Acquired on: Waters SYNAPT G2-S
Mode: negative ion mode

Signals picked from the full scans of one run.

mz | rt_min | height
197.808 | 0.67 | 4.9e4
245.043 | 0.67 | 2.5e4
195.811 | 0.69 | 3.6e4
199.805 | 0.69 | 2.1e4
162.839 | 0.69 | 1.4e4
164.836 | 0.69 | 4.3e3
201.802 | 0.69 | 3.8e3
407.095 | 0.71 | 1.5e4
214.049 | 0.71 | 1.5e4
160.842 | 0.71 | 1.4e4
152.996 | 0.71 | 1.3e4
124.008 | 0.72 | 4.5e5
79.958 | 0.72 | 2.3e4
249.022 | 0.72 | 2.3e4
432.087 | 0.72 | 2.3e4
166.018 | 0.72 | 2.2e4
307.073 | 0.72 | 1.6e4
381.110 | 0.72 | 1.6e4
286.060 | 0.72 | 1.2e4
242.080 | 0.72 | 1.2e4
152.003 | 0.72 | 8.5e3
253.050 | 0.72 | 5.9e3
308.098 | 0.72 | 5.4e3
168.043 | 0.72 | 4.8e3
271.004 | 0.74 | 8.8e4
256.050 | 0.74 | 2.8e4
195.051 | 0.74 | 1.9e4
125.002 | 0.74 | 8.0e3
102.056 | 0.74 | 6.6e3
564.996 | 0.74 | 6.1e3
418.000 | 0.74 | 6.0e3
145.062 | 0.74 | 4.5e3
196.029 | 0.74 | 4.3e3
267.011 | 0.74 | 4.3e3
202.036 | 0.74 | 3.8e3
132.030 | 0.74 | 3.6e3
146.046 | 0.77 | 2.2e4
135.031 | 0.77 | 1.7e4
275.032 | 0.77 | 1.5e4
466.122 | 0.77 | 7.6e3
293.042 | 0.77 | 4.5e3
377.085 | 0.77 | 3.9e3
167.021 | 0.79 | 1.5e5
330.046 | 0.79 | 6.1e4
128.036 | 0.79 | 5.8e4
267.073 | 0.79 | 2.3e4
133.015 | 0.79 | 1.1e4
286.978 | 0.79 | 9.9e3
239.068 | 0.79 | 8.1e3
115.004 | 0.79 | 6.2e3
580.970 | 0.79 | 5.5e3
187.042 | 0.80 | 1.1e4
359.156 | 0.80 | 7.7e3
236.020 | 0.82 | 1.1e4
277.058 | 0.82 | 8.9e3
180.067 | 0.82 | 8.8e3
130.062 | 0.82 | 8.7e3
230.064 | 0.82 | 7.0e3
240.049 | 0.82 | 6.7e3
216.049 | 0.82 | 4.8e3
292.080 | 0.82 | 4.3e3
281.086 | 0.82 | 4.0e3
201.038 | 0.84 | 5.7e4
89.025 | 0.84 | 3.6e4
228.085 | 0.84 | 9.2e3
200.054 | 0.84 | 4.9e3
148.044 | 0.84 | 3.7e3
116.072 | 0.85 | 5.2e3
157.012 | 0.87 | 2.0e4
154.062 | 0.87 | 1.2e4
292.986 | 0.87 | 6.5e3
224.999 | 0.87 | 4.4e3
184.059 | 0.87 | 3.9e3
348.895 | 0.89 | 5.4e3
112.986 | 0.91 | 3.5e4
248.960 | 0.91 | 2.3e4
180.973 | 0.91 | 1.2e4
264.934 | 0.91 | 1.0e4
316.947 | 0.91 | 9.6e3
332.921 | 0.91 | 8.5e3
400.908 | 0.91 | 5.5e3
484.869 | 0.91 | 5.0e3
416.882 | 0.91 | 5.0e3
552.856 | 0.91 | 4.1e3
500.843 | 0.91 | 4.1e3
468.896 | 0.91 | 3.8e3
384.934 | 0.91 | 3.7e3
174.956 | 0.95 | 4.0e3
124.008 | 1.02 | 4.3e3
201.038 | 1.05 | 1.1e4
167.021 | 1.07 | 1.1e5
330.046 | 1.07 | 6.0e4
128.035 | 1.07 | 3.9e4
135.031 | 1.07 | 3.5e4
124.015 | 1.07 | 8.2e3
240.049 | 1.07 | 7.2e3
92.026 | 1.07 | 5.2e3
302.135 | 1.07 | 5.1e3
286.055 | 1.07 | 5.0e3
346.055 | 1.07 | 4.1e3
151.026 | 1.09 | 3.9e5
108.020 | 1.09 | 2.1e4
302.050 | 1.09 | 1.5e4
325.041 | 1.11 | 4.8e4
263.039 | 1.11 | 5.1e3
243.062 | 1.19 | 3.9e3
180.067 | 1.24 | 3.9e4
383.122 | 1.24 | 7.7e3
405.103 | 1.24 | 6.3e3
248.054 | 1.24 | 5.6e3
202.049 | 1.24 | 5.3e3
163.040 | 1.24 | 4.2e3
292.080 | 1.24 | 4.0e3
333.143 | 1.25 | 1.2e4
242.101 | 1.29 | 6.7e3
283.164 | 1.44 | 5.4e4
130.088 | 1.44 | 3.6e4
504.227 | 1.44 | 4.8e3
198.075 | 1.45 | 1.6e4
419.138 | 1.45 | 3.9e3
345.134 | 1.45 | 3.9e3
260.045 | 1.47 | 4.7e3
267.073 | 1.57 | 4.1e4
420.149 | 1.57 | 8.6e3
436.240 | 1.57 | 4.3e3
335.060 | 1.57 | 3.6e3
248.961 | 1.88 | 4.1e3
174.956 | 1.99 | 5.5e3
283.068 | 2.30 | 1.4e4
368.034 | 2.55 | 4.2e3
232.059 | 2.60 | 3.0e4
487.107 | 2.60 | 5.9e3
555.094 | 2.60 | 4.2e3
164.072 | 2.61 | 8.2e4
351.133 | 2.61 | 6.7e4
147.046 | 2.61 | 1.6e4
538.193 | 2.61 | 5.4e3
606.179 | 2.61 | 5.3e3
419.120 | 2.61 | 4.5e3
674.167 | 2.61 | 3.8e3
413.102 | 2.61 | 3.6e3
294.029 | 2.63 | 6.6e3
572.115 | 2.73 | 4.3e3
374.087 | 2.92 | 4.9e3
218.104 | 3.05 | 1.7e4
286.091 | 3.05 | 7.4e3
382.100 | 3.08 | 7.4e3
323.089 | 3.33 | 1.7e4
203.083 | 3.65 | 4.4e4
271.070 | 3.65 | 2.4e4
225.065 | 3.65 | 1.1e4
429.154 | 3.65 | 5.1e3
293.052 | 3.65 | 5.1e3
290.187 | 3.67 | 5.7e3
190.051 | 3.83 | 7.1e3
281.112 | 3.85 | 1.5e4
259.130 | 3.85 | 6.4e3
349.099 | 3.85 | 5.7e3
252.088 | 3.89 | 3.9e3
220.065 | 3.91 | 6.4e3
315.096 | 4.10 | 4.7e3
188.093 | 4.18 | 1.3e4
256.080 | 4.18 | 3.6e3
134.048 | 4.24 | 8.4e3
296.082 | 4.24 | 4.8e3
112.986 | 4.55 | 8.3e3
285.171 | 4.84 | 4.0e3
207.012 | 5.03 | 6.7e3
248.960 | 5.16 | 6.4e3
316.948 | 5.18 | 4.4e3
211.018 | 5.31 | 4.3e3
202.108 | 5.41 | 3.5e4
270.096 | 5.41 | 9.0e3
174.956 | 5.63 | 9.2e3
236.093 | 5.71 | 2.2e4
304.080 | 5.71 | 6.0e3
530.278 | 5.94 | 6.3e3
270.078 | 5.98 | 5.8e3
163.034 | 5.98 | 5.6e3
387.202 | 5.98 | 4.6e3
500.268 | 5.99 | 1.1e4
514.297 | 6.03 | 2.6e4
604.267 | 6.03 | 4.1e3
536.280 | 6.04 | 4.1e3
321.044 | 6.07 | 8.6e3
337.039 | 6.07 | 6.7e3
838.387 | 6.09 | 3.9e3
530.278 | 6.19 | 2.3e4
598.265 | 6.19 | 3.7e3
359.125 | 6.21 | 3.7e3
297.134 | 6.23 | 8.6e3
241.073 | 6.26 | 4.1e3
646.325 | 6.27 | 8.1e3
209.080 | 6.31 | 1.2e4
187.098 | 6.31 | 1.1e4
277.067 | 6.31 | 3.7e3
544.293 | 6.32 | 4.4e3
360.148 | 6.36 | 1.2e4
786.231 | 6.38 | 8.7e3
660.340 | 6.38 | 3.9e3
530.278 | 6.39 | 3.9e3
510.252 | 6.41 | 5.2e3
514.283 | 6.46 | 4.4e6
582.271 | 6.46 | 2.7e5
1051.554 | 6.46 | 1.4e5
650.257 | 6.46 | 2.2e4
718.244 | 6.46 | 1.5e4
1119.540 | 6.46 | 1.1e4
515.343 | 6.46 | 1.0e4
515.396 | 6.46 | 8.5e3
1029.571 | 6.46 | 7.7e3
572.241 | 6.46 | 6.7e3
515.472 | 6.46 | 6.4e3
644.241 | 6.46 | 5.6e3
1187.527 | 6.46 | 5.4e3
712.227 | 6.46 | 4.3e3
515.218 | 6.46 | 4.3e3
515.114 | 6.46 | 4.0e3
236.096 | 6.49 | 3.9e3
512.268 | 6.54 | 3.0e5
580.255 | 6.54 | 3.0e4
648.241 | 6.54 | 5.4e3
716.229 | 6.54 | 4.3e3
498.288 | 6.59 | 1.7e4
253.050 | 6.66 | 5.0e3
112.986 | 6.69 | 6.1e3
248.960 | 6.69 | 5.2e3
367.212 | 6.71 | 4.9e3
213.113 | 6.72 | 8.4e3
496.273 | 6.74 | 1.3e4
512.268 | 6.78 | 1.2e4
544.293 | 6.78 | 7.1e3
498.288 | 6.84 | 1.2e5
566.276 | 6.84 | 1.1e4
201.113 | 6.86 | 5.0e3
582.270 | 6.87 | 1.9e5
650.257 | 6.87 | 3.0e4
496.273 | 6.87 | 1.1e4
484.272 | 6.87 | 8.6e3
786.230 | 6.87 | 7.3e3
1029.571 | 6.87 | 4.0e3
598.238 | 6.87 | 3.6e3
514.283 | 6.89 | 3.6e6
1051.553 | 6.89 | 7.2e4
718.244 | 6.89 | 1.4e4
1119.540 | 6.89 | 1.2e4
572.240 | 6.89 | 5.3e3
1187.525 | 6.89 | 4.8e3
252.074 | 6.96 | 4.0e3
485.220 | 6.99 | 7.6e3
496.272 | 7.00 | 6.4e3
423.274 | 7.00 | 4.8e3
369.228 | 7.02 | 2.0e5
437.215 | 7.02 | 5.5e4
505.202 | 7.02 | 1.0e4
573.189 | 7.02 | 5.3e3
647.342 | 7.02 | 4.6e3
203.065 | 7.04 | 8.7e3
162.026 | 7.04 | 6.4e3
171.103 | 7.06 | 3.6e3
271.061 | 7.09 | 4.1e3
561.309 | 7.11 | 6.1e3
134.007 | 7.11 | 4.2e3
487.236 | 7.12 | 1.5e5
165.979 | 7.12 | 1.1e5
509.218 | 7.12 | 3.4e4
577.205 | 7.12 | 6.2e3
645.192 | 7.12 | 3.9e3
647.342 | 7.14 | 3.8e3
407.280 | 7.17 | 9.3e3
487.306 | 7.17 | 4.3e3
515.268 | 7.17 | 4.0e3
569.332 | 7.19 | 8.2e3
464.301 | 7.19 | 6.8e3
112.986 | 7.19 | 5.7e3
248.960 | 7.19 | 4.3e3
269.045 | 7.20 | 6.9e3
369.228 | 7.22 | 8.7e3
437.215 | 7.22 | 3.7e3
517.283 | 7.29 | 4.8e3
498.288 | 7.31 | 4.4e4
566.275 | 7.31 | 7.1e3
215.129 | 7.32 | 8.0e3
237.111 | 7.32 | 5.6e3
517.316 | 7.39 | 3.9e3
353.233 | 7.42 | 3.8e3
407.280 | 7.44 | 1.4e4
369.227 | 7.44 | 6.3e3
475.266 | 7.44 | 4.2e3
531.299 | 7.46 | 1.1e4
331.248 | 7.46 | 7.3e3
423.274 | 7.46 | 5.2e3
242.176 | 7.47 | 6.3e3
285.126 | 7.51 | 1.4e4
295.609 | 7.54 | 1.1e4
553.337 | 7.54 | 8.4e3
501.321 | 7.60 | 1.1e4
329.233 | 7.60 | 7.6e3
569.309 | 7.60 | 6.2e3
487.306 | 7.60 | 4.6e3
353.233 | 7.62 | 5.8e4
421.220 | 7.62 | 1.8e4
355.247 | 7.62 | 6.6e3
489.207 | 7.62 | 3.9e3
407.280 | 7.66 | 5.1e5
475.267 | 7.66 | 1.5e5
453.285 | 7.66 | 3.3e4
543.254 | 7.66 | 2.4e4
837.547 | 7.66 | 2.1e4
275.026 | 7.66 | 1.8e4
611.241 | 7.66 | 1.3e4
815.564 | 7.66 | 1.2e4
905.535 | 7.66 | 8.3e3
464.301 | 7.66 | 7.2e3
447.133 | 7.66 | 7.0e3
277.023 | 7.66 | 6.1e3
465.238 | 7.66 | 5.8e3
189.974 | 7.66 | 5.8e3
973.520 | 7.66 | 3.7e3
679.228 | 7.67 | 5.9e3
537.237 | 7.67 | 4.0e3
647.342 | 7.69 | 4.1e3
337.127 | 7.72 | 3.7e3
419.204 | 7.74 | 2.2e4
315.196 | 7.74 | 2.2e4
333.207 | 7.74 | 1.9e4
351.217 | 7.74 | 1.1e4
271.207 | 7.74 | 1.1e4
545.314 | 7.75 | 1.5e4
229.144 | 7.75 | 4.7e3
369.227 | 7.75 | 3.8e3
317.212 | 7.79 | 5.9e3
421.220 | 7.79 | 4.0e3
296.617 | 7.82 | 2.0e5
443.170 | 7.82 | 5.1e3
496.273 | 7.82 | 5.0e3
594.240 | 7.82 | 5.0e3
616.222 | 7.84 | 2.7e4
541.238 | 7.84 | 7.3e3
283.110 | 7.84 | 4.8e3
407.280 | 7.86 | 1.7e6
405.264 | 7.86 | 3.8e5
475.267 | 7.86 | 2.2e5
815.565 | 7.86 | 1.3e5
453.285 | 7.86 | 1.1e5
835.531 | 7.86 | 5.7e4
473.251 | 7.86 | 3.5e4
543.254 | 7.86 | 2.2e4
817.571 | 7.86 | 1.5e4
465.239 | 7.86 | 1.3e4
611.241 | 7.86 | 1.1e4
503.266 | 7.86 | 5.2e3
537.237 | 7.86 | 4.8e3
467.236 | 7.86 | 4.8e3
814.554 | 7.86 | 4.6e3
679.228 | 7.86 | 4.0e3
659.342 | 7.86 | 3.6e3
312.125 | 7.87 | 4.9e3
471.310 | 7.92 | 3.7e3
112.986 | 7.94 | 3.9e3
315.137 | 7.95 | 5.3e3
174.956 | 7.97 | 4.1e3
405.264 | 7.99 | 8.9e4
473.251 | 7.99 | 2.7e4
451.270 | 7.99 | 6.2e3
541.239 | 8.00 | 6.1e3
293.179 | 8.02 | 2.4e4
267.114 | 8.02 | 8.4e3
941.508 | 8.02 | 4.2e3
269.131 | 8.08 | 2.8e4
515.302 | 8.08 | 5.8e3
193.087 | 8.08 | 3.9e3
391.285 | 8.15 | 4.5e3
405.264 | 8.17 | 6.4e4
473.251 | 8.17 | 2.5e4
451.269 | 8.17 | 1.8e4
854.588 | 8.17 | 8.5e3
541.239 | 8.17 | 5.3e3
395.309 | 8.19 | 7.0e3
517.316 | 8.19 | 4.3e3
376.176 | 8.20 | 1.1e4
251.132 | 8.20 | 5.7e3
747.563 | 8.20 | 4.4e3
209.155 | 8.22 | 6.0e4
631.348 | 8.22 | 6.2e3
831.592 | 8.22 | 5.5e3
611.241 | 8.22 | 4.8e3
479.292 | 8.27 | 4.4e4
909.558 | 8.27 | 7.9e3
547.280 | 8.27 | 5.4e3
407.280 | 8.28 | 3.1e6
411.305 | 8.28 | 9.4e5
837.546 | 8.28 | 3.1e5
815.564 | 8.28 | 2.3e5
410.295 | 8.28 | 2.2e4
507.204 | 8.28 | 2.1e4
547.196 | 8.28 | 1.6e4
453.285 | 8.28 | 1.0e4
465.238 | 8.28 | 8.3e3
443.256 | 8.28 | 8.0e3
